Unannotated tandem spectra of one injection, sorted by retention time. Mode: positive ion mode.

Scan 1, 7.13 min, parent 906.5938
(459.2061, 37)
(477.2320, 48)
(532.3028, 999)
(533.2075, 34)
(533.2579, 159)
(533.3079, 286)
(534.2561, 41)
(534.3134, 85)
(535.3167, 36)
(832.1157, 37)

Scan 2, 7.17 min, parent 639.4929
(321.2086, 142)
(339.2208, 609)
(340.2203, 123)
(341.2224, 30)
(345.2390, 26)
(357.1467, 23)
(357.1723, 24)
(357.2298, 999)
(358.2333, 310)
(359.2378, 56)
(375.2410, 618)
(376.2430, 86)
(395.2399, 20)
(409.8055, 20)
(639.4879, 212)

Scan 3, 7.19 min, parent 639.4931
(321.2132, 178)
(322.2132, 57)
(339.2233, 688)
(340.2296, 207)
(346.1843, 45)
(357.2309, 999)
(358.2360, 309)
(358.7943, 39)
(375.2409, 558)
(376.2458, 97)
(622.3779, 41)
(639.4879, 295)

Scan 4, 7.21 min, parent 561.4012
(80.9488, 41)
(335.9643, 51)
(535.2941, 45)
(545.3170, 42)
(561.3964, 999)

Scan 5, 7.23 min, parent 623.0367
(289.9420, 79)
(331.9514, 48)
(333.9468, 42)
(351.9578, 56)
(353.9588, 41)
(393.9700, 103)
(413.9743, 111)
(415.9730, 110)
(455.9859, 139)
(457.9804, 51)
(475.9934, 174)
(477.9872, 289)
(478.9900, 43)
(540.0062, 834)
(541.0041, 101)
(558.0200, 222)
(559.0223, 38)
(623.0312, 999)

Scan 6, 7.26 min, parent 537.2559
(123.0440, 63)
(165.0919, 47)
(198.9727, 203)
(247.2435, 42)
(478.2401, 47)
(479.2407, 101)
(479.3414, 46)
(503.2937, 62)
(521.2972, 96)
(537.2484, 999)

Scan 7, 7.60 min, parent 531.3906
(514.3676, 19)
(531.3857, 999)

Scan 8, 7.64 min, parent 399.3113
(109.1004, 48)
(311.2965, 117)
(399.3072, 999)

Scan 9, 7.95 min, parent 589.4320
(281.0843, 43)
(589.4285, 999)

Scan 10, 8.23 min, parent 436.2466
(112.9974, 54)
(135.0320, 80)
(139.0754, 73)
(392.2536, 999)
(393.2584, 331)

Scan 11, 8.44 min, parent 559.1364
(184.8869, 20)
(208.0298, 21)
(209.0361, 22)
(223.0606, 26)
(224.0635, 28)
(227.0391, 21)
(268.9975, 20)
(285.0116, 28)
(286.0087, 22)
(287.0052, 38)
(301.0601, 19)
(302.2260, 16)
(355.0746, 20)
(356.0732, 20)
(357.0735, 27)
(373.1031, 23)
(374.1039, 21)
(559.1317, 999)

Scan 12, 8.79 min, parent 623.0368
(331.9540, 59)
(351.9621, 47)
(393.9705, 138)
(413.9721, 80)
(415.9723, 111)
(455.9850, 130)
(457.9839, 50)
(475.9935, 169)
(477.9902, 295)
(478.9803, 54)
(540.0066, 818)
(541.0046, 104)
(558.0154, 270)
(559.0180, 56)
(623.0294, 999)

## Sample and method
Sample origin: Homo sapiens
Acquired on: maXis
Preparation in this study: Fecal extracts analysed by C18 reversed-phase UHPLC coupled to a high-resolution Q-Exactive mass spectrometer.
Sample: material: feces; clinical group: Crohn's disease
Study: IBD Severity Part 2 Human Samples
Keywords: Human, IBD, Fecal, Serum
Accession: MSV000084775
